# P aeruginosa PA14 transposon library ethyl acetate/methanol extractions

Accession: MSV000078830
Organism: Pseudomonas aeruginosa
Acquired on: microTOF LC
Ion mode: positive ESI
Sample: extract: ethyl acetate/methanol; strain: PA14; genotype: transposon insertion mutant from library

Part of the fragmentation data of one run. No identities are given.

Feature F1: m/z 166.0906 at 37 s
121.085 [0.11]
120.083 [0.85]
119.073 [0.08]
118.064 [0.03]
107.050 [0.03]
105.045 [0.13]
104.057 [0.09]
103.055 [1.00]
95.048 [0.13]
93.069 [0.09]
91.055 [0.07]
79.055 [0.08]
77.038 [0.12]

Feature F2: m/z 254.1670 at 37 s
234.960 [0.06]
211.136 [0.03]
208.929 [0.04]
198.931 [0.03]
197.120 [0.05]
196.117 [0.18]
195.112 [1.00]
194.126 [0.06]
169.128 [0.03]
168.118 [0.05]
167.120 [0.28]
154.067 [0.05]
125.073 [0.18]
122.096 [0.05]
98.060 [0.07]
68.048 [0.03]

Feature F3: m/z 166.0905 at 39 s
121.084 [0.12]
120.081 [0.81]
118.064 [0.06]
107.052 [0.05]
105.045 [0.25]
104.058 [0.09]
103.055 [1.00]
96.056 [0.03]
95.051 [0.07]
91.055 [0.07]
80.051 [0.03]
79.056 [0.10]
77.039 [0.16]

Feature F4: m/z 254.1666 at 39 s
234.953 [0.05]
198.931 [0.04]
196.118 [0.09]
195.114 [1.00]
194.128 [0.03]
168.123 [0.04]
167.119 [0.20]
125.073 [0.13]
98.061 [0.10]

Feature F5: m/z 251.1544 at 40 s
237.149 [0.08]
234.954 [0.08]
216.937 [0.24]
202.049 [0.11]
198.930 [0.25]
195.117 [1.00]
194.978 [0.05]
178.047 [0.10]
174.973 [0.11]
167.123 [0.15]
165.064 [0.08]
151.110 [0.07]
137.044 [0.13]
129.104 [0.08]
125.066 [0.23]
122.090 [0.06]
110.075 [0.20]
105.046 [0.11]

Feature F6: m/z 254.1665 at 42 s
234.965 [0.03]
196.117 [0.14]
195.115 [1.00]
194.129 [0.08]
168.122 [0.04]
167.120 [0.29]
158.011 [0.03]
125.072 [0.08]
102.056 [0.03]
98.058 [0.04]

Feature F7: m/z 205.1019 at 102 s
188.070 [0.12]
170.064 [0.16]
160.093 [0.05]
159.086 [0.08]
155.068 [0.05]
146.061 [1.00]
145.083 [0.08]
144.082 [0.21]
143.073 [0.25]
142.067 [0.09]
135.066 [0.05]
132.083 [0.16]
130.066 [0.18]
128.049 [0.09]
118.066 [0.49]
117.063 [0.12]
115.057 [0.09]
91.053 [0.07]

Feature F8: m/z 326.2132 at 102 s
283.108 [0.06]
228.070 [0.06]
226.906 [0.07]
214.126 [0.26]
213.124 [1.00]
196.114 [0.07]
193.029 [0.06]
183.151 [0.12]
172.042 [0.08]
163.083 [0.07]
156.086 [0.06]
145.052 [0.08]
129.104 [0.09]
116.074 [0.08]
97.102 [0.06]
87.057 [0.08]
86.101 [0.08]
83.054 [0.07]

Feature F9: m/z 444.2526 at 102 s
335.011 [0.12]
265.128 [0.13]
255.098 [0.10]
244.136 [0.28]
232.130 [0.13]
230.113 [1.00]
227.098 [0.15]
217.087 [0.17]
215.140 [0.56]
213.087 [0.21]
186.096 [0.10]
185.096 [0.17]
173.133 [0.19]
172.109 [0.10]
159.103 [0.17]
147.067 [0.10]
140.073 [0.24]
74.061 [0.10]

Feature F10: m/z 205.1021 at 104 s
188.072 [0.10]
171.065 [0.05]
170.059 [0.22]
160.082 [0.06]
159.091 [0.10]
147.064 [0.17]
146.061 [1.00]
145.084 [0.05]
144.080 [0.31]
143.072 [0.39]
142.067 [0.22]
130.065 [0.10]
118.066 [0.41]
117.064 [0.10]
116.057 [0.06]
115.055 [0.28]
92.057 [0.05]
91.056 [0.16]

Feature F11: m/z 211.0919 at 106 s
211.088 [0.59]
197.069 [0.10]
196.065 [0.36]
184.099 [0.06]
183.094 [0.29]
182.084 [0.04]
181.070 [0.04]
169.074 [0.07]
168.070 [1.00]
142.044 [0.03]
140.053 [0.05]
114.050 [0.03]
110.071 [0.11]
89.037 [0.03]
83.060 [0.06]
70.071 [0.03]

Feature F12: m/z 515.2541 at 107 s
424.341 [0.06]
354.153 [0.05]
303.139 [0.10]
302.136 [1.00]
301.125 [0.06]
285.117 [0.05]
276.169 [0.05]
244.135 [0.05]
229.072 [0.06]
205.087 [0.10]
198.047 [0.06]
195.080 [0.05]
189.082 [0.07]
186.121 [0.21]
179.120 [0.07]
155.084 [0.26]
152.067 [0.07]
84.045 [0.05]

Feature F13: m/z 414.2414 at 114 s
289.124 [0.04]
277.081 [0.04]
245.130 [0.14]
244.130 [1.00]
241.042 [0.04]
228.116 [0.05]
227.103 [0.15]
214.130 [0.04]
213.125 [0.18]
181.100 [0.04]
156.078 [0.03]
148.079 [0.07]
147.075 [0.37]
143.116 [0.16]
131.062 [0.03]
130.049 [0.07]
116.076 [0.07]
86.096 [0.11]

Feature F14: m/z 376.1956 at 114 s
313.121 [0.12]
312.195 [1.00]
294.185 [0.43]
287.090 [0.13]
274.129 [0.13]
239.139 [0.37]
229.156 [0.50]
227.112 [0.12]
217.109 [0.16]
214.130 [0.12]
210.064 [0.18]
187.115 [0.13]
183.077 [0.22]
182.096 [0.22]
181.103 [0.31]
155.081 [0.33]
153.104 [0.45]
136.074 [0.23]

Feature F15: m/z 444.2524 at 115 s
353.099 [0.12]
312.997 [0.12]
245.128 [0.13]
244.132 [1.00]
236.051 [0.12]
231.102 [0.23]
230.117 [0.62]
229.124 [0.27]
227.099 [0.24]
201.133 [0.13]
197.130 [0.15]
185.167 [0.13]
175.091 [0.13]
173.128 [0.20]
169.135 [0.25]
148.069 [0.12]
147.078 [0.54]
130.056 [0.17]

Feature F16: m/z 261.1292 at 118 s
253.957 [0.08]
180.068 [0.10]
164.069 [0.22]
156.079 [0.09]
155.082 [0.20]
154.075 [0.42]
147.048 [0.15]
136.079 [0.36]
119.046 [0.35]
116.006 [0.10]
113.067 [0.10]
110.074 [0.09]
108.057 [0.10]
107.049 [1.00]
105.046 [0.08]
98.059 [0.14]
95.053 [0.08]
91.058 [0.13]

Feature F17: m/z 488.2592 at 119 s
341.188 [0.52]
321.124 [0.13]
267.073 [0.13]
261.137 [0.17]
248.059 [0.12]
245.127 [0.31]
244.134 [0.91]
229.155 [1.00]
217.133 [0.43]
204.075 [0.11]
203.062 [0.13]
199.067 [0.11]
182.048 [0.25]
181.087 [0.16]
171.074 [0.16]
147.083 [0.21]
120.083 [0.26]
110.070 [0.19]

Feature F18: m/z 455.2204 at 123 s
447.130 [0.05]
307.149 [0.07]
292.127 [0.05]
290.100 [0.05]
286.162 [0.05]
248.752 [0.05]
226.145 [0.04]
216.142 [0.15]
215.142 [1.00]
215.054 [0.05]
213.086 [0.06]
209.126 [0.04]
208.102 [0.04]
197.093 [0.04]
183.145 [0.06]
169.134 [0.08]
167.083 [0.14]
102.054 [0.06]

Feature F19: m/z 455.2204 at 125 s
358.195 [0.09]
254.149 [0.08]
250.101 [0.06]
245.114 [0.17]
226.134 [0.09]
217.143 [0.07]
216.142 [0.28]
215.139 [1.00]
211.143 [0.08]
209.083 [0.09]
197.130 [0.13]
195.081 [0.11]
189.082 [0.06]
181.101 [0.10]
169.134 [0.09]
155.045 [0.07]
102.056 [0.09]
70.066 [0.08]

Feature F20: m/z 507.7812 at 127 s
474.206 [0.28]
473.231 [0.12]
363.176 [0.31]
347.155 [0.17]
346.156 [0.24]
345.166 [0.24]
314.172 [0.85]
302.165 [0.12]
296.160 [0.11]
266.129 [0.31]
237.113 [0.15]
217.120 [1.00]
213.124 [0.14]
208.112 [0.32]
191.085 [0.27]
180.119 [0.12]
136.076 [0.13]
110.074 [0.13]

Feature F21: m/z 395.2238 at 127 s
334.178 [0.12]
324.165 [0.12]
322.170 [0.15]
300.141 [0.14]
266.127 [1.00]
249.105 [0.55]
245.118 [0.12]
238.132 [0.12]
217.119 [0.42]
211.137 [0.22]
209.095 [0.19]
196.051 [0.14]
181.099 [0.25]
168.097 [0.20]
166.067 [0.20]
155.092 [0.66]
147.078 [0.12]
110.072 [0.56]

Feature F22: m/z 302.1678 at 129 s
290.111 [0.10]
244.134 [0.11]
236.149 [0.12]
234.129 [0.09]
233.129 [0.48]
227.110 [0.26]
217.125 [0.10]
211.087 [0.11]
198.136 [0.13]
197.130 [0.22]
169.135 [1.00]
153.138 [0.19]
147.076 [0.13]
137.074 [0.14]
136.079 [0.33]
130.055 [0.12]
129.104 [0.10]
70.067 [0.40]

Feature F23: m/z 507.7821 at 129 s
491.232 [0.20]
476.261 [0.13]
474.213 [0.22]
473.219 [0.16]
363.183 [0.36]
346.153 [0.26]
345.167 [0.19]
337.189 [0.17]
328.162 [0.12]
318.164 [0.12]
314.173 [0.64]
300.146 [0.12]
266.127 [0.44]
217.119 [1.00]
208.112 [0.11]
191.080 [0.13]
155.094 [0.18]
110.073 [0.12]

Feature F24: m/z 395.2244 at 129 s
363.175 [0.20]
327.171 [0.10]
320.655 [0.10]
300.152 [0.10]
289.167 [0.11]
267.124 [0.13]
266.127 [1.00]
264.101 [0.09]
249.098 [0.35]
226.126 [0.10]
217.123 [0.48]
199.106 [0.19]
166.067 [0.10]
155.095 [0.41]
130.052 [0.14]
111.077 [0.15]
110.072 [0.68]
70.065 [0.30]

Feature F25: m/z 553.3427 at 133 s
553.335 [0.04]
310.213 [0.04]
245.134 [0.13]
244.131 [1.00]
227.105 [0.05]
212.141 [0.04]
211.146 [0.25]
183.153 [0.07]
169.133 [0.03]
147.078 [0.11]

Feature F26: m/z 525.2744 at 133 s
505.235 [0.06]
469.259 [0.05]
463.451 [0.07]
394.152 [0.07]
314.174 [0.10]
310.690 [0.07]
274.129 [0.07]
259.091 [0.06]
245.136 [0.10]
244.132 [1.00]
239.067 [0.07]
227.104 [0.09]
197.160 [0.06]
196.123 [0.06]
147.078 [0.28]
120.077 [0.06]
86.098 [0.06]
70.065 [0.06]

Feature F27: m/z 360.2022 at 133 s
350.170 [0.08]
343.121 [0.08]
309.691 [0.09]
279.143 [0.08]
263.141 [0.09]
247.116 [0.16]
245.081 [0.08]
241.022 [0.10]
229.156 [1.00]
226.091 [0.09]
219.092 [0.09]
201.110 [0.14]
184.119 [0.08]
181.104 [0.12]
138.068 [0.10]
130.062 [0.09]
120.084 [0.10]
70.066 [0.11]

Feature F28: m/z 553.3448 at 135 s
310.212 [0.04]
245.134 [0.10]
244.132 [1.00]
227.104 [0.04]
211.145 [0.21]
183.150 [0.11]
147.078 [0.18]

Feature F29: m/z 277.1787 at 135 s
264.207 [0.20]
244.130 [0.27]
228.108 [0.12]
227.102 [0.21]
211.147 [0.46]
197.129 [0.12]
184.148 [0.13]
183.151 [1.00]
169.134 [0.40]
147.080 [0.52]
137.074 [0.19]
130.052 [0.32]
101.074 [0.11]
98.062 [0.11]
86.095 [0.42]
84.045 [0.28]
72.081 [0.15]
70.066 [0.39]

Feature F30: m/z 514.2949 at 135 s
416.223 [0.14]
415.218 [0.64]
397.208 [0.08]
383.194 [0.09]
369.210 [0.11]
355.200 [0.07]
318.167 [0.14]
302.140 [0.10]
284.126 [1.00]
254.154 [0.19]
243.139 [0.23]
197.131 [0.14]
187.073 [0.17]
169.133 [0.17]
155.083 [0.33]
132.103 [0.11]
127.088 [0.13]
70.066 [0.08]
